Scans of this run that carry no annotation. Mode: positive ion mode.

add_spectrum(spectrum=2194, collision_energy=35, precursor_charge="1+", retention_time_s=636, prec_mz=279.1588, peaks={52.671: 3, 79.445: 3, 91.130: 5, 91.184: 3, 149.024: 100, 209.083: 3})

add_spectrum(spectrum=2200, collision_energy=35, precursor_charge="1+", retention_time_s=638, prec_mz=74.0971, peaks={74.061: 1, 74.097: 100})

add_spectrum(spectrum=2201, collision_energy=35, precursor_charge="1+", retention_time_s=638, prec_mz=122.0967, peaks={79.055: 1, 122.097: 100})

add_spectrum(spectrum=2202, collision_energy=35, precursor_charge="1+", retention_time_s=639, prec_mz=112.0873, peaks={95.061: 100, 112.088: 2})

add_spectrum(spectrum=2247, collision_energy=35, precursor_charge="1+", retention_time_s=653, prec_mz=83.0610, peaks={52.218: 6, 70.076: 7, 83.061: 100})

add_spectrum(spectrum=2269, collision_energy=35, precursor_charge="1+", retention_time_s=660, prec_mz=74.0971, peaks={74.061: 1, 74.097: 100})

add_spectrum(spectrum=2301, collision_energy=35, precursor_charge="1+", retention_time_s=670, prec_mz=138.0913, peaks={60.514: 2, 67.695: 2, 69.392: 2, 96.719: 3, 121.089: 8, 138.092: 100})

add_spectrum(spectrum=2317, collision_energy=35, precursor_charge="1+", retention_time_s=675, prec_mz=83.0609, peaks={52.315: 5, 57.531: 5, 58.609: 5, 66.932: 5, 79.635: 6, 83.061: 100})

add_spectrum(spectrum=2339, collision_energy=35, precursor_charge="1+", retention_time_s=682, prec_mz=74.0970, peaks={74.061: 1, 74.097: 100})

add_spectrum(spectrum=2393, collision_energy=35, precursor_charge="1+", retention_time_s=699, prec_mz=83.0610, peaks={52.782: 7, 54.159: 6, 56.163: 6, 64.288: 6, 64.484: 6, 83.061: 100})

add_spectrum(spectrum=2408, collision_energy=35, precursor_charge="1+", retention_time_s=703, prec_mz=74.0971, peaks={74.061: 2, 74.097: 100})

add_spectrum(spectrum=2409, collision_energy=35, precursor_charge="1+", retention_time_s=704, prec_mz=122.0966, peaks={79.055: 1, 122.097: 100})

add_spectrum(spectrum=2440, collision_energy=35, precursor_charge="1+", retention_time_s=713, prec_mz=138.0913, peaks={53.817: 2, 56.776: 2, 64.440: 2, 120.515: 2, 121.089: 4, 124.180: 2, 134.912: 2, 138.092: 100})

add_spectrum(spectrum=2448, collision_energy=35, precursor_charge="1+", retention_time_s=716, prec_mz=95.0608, peaks={53.637: 3, 57.790: 3, 58.634: 3, 61.048: 3, 68.050: 15, 72.860: 4, 91.131: 5, 95.061: 100})

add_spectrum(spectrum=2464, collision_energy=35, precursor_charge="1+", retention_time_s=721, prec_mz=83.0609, peaks={52.964: 5, 57.028: 7, 57.266: 5, 57.345: 5, 63.693: 6, 64.516: 6, 70.166: 6, 83.061: 100})

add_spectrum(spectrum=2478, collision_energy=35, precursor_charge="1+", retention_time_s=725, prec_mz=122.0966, peaks={79.055: 1, 122.097: 100})

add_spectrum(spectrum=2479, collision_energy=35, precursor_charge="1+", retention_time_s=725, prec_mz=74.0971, peaks={74.061: 1, 74.097: 100})

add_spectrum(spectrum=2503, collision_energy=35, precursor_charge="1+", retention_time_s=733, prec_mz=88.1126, peaks={59.181: 6, 69.159: 5, 70.066: 100, 73.746: 6, 88.113: 95})

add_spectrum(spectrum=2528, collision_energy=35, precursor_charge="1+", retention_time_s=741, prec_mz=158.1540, peaks={58.066: 21, 107.938: 15, 158.154: 100})

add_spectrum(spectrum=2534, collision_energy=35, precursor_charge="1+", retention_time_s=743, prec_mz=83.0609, peaks={56.541: 5, 60.619: 6, 83.061: 100})

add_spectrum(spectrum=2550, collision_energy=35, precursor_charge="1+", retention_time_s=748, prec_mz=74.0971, peaks={74.061: 1, 74.097: 100})

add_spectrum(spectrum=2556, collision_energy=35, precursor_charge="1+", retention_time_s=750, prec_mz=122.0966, peaks={79.055: 1, 122.097: 100})

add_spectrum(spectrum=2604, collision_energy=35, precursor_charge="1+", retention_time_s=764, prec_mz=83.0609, peaks={52.792: 5, 83.061: 100})

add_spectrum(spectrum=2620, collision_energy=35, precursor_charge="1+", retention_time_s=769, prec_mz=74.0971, peaks={74.061: 1, 74.097: 100})

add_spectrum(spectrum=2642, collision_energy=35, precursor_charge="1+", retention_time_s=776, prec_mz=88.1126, peaks={70.066: 100, 88.113: 64})

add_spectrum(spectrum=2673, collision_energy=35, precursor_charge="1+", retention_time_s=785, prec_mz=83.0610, peaks={54.011: 4, 66.072: 5, 70.083: 5, 83.061: 100})

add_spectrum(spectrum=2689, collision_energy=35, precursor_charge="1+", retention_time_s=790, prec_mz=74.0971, peaks={74.061: 1, 74.097: 100})

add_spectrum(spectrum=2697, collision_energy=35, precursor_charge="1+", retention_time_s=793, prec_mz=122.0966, peaks={79.055: 1, 107.073: 1, 122.097: 100})

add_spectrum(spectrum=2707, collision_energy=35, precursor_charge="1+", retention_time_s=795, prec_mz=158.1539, peaks={58.066: 15, 95.061: 11, 158.154: 100})

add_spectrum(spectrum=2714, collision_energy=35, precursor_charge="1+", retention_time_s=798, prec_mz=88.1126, peaks={53.745: 5, 54.206: 4, 70.066: 100, 78.153: 5, 88.113: 72})

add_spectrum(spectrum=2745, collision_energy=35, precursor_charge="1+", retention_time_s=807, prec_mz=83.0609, peaks={56.897: 6, 58.393: 5, 58.642: 6, 69.154: 7, 83.061: 100})

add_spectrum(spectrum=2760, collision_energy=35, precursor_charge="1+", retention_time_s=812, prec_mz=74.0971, peaks={74.061: 1, 74.097: 100})

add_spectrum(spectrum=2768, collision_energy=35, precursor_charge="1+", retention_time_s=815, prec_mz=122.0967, peaks={79.055: 1, 107.074: 1, 122.097: 100})

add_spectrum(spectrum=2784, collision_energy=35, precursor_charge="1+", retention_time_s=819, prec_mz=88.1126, peaks={70.066: 100, 88.113: 64})

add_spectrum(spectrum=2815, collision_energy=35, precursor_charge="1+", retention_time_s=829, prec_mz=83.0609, peaks={78.384: 5, 83.061: 100})

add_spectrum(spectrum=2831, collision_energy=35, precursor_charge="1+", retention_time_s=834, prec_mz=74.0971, peaks={74.061: 1, 74.097: 100})

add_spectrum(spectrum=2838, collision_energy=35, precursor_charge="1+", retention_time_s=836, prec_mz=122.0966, peaks={79.055: 1, 122.097: 100})

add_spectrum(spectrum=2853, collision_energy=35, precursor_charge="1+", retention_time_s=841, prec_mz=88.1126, peaks={62.948: 5, 70.066: 100, 88.113: 67})

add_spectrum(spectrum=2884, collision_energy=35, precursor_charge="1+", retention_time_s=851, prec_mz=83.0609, peaks={53.680: 5, 55.047: 5, 55.589: 5, 55.951: 4, 58.278: 5, 64.148: 5, 74.179: 6, 83.061: 100})

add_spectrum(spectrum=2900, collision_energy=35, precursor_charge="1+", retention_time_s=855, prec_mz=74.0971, peaks={74.061: 1, 74.097: 100})

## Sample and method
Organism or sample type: Mus musculus
Acquired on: Thermo Q Exactive Orbitrap
Material: primary NK cells from spleen
Treatment: IL-2 and IL-15 stimulation
Project: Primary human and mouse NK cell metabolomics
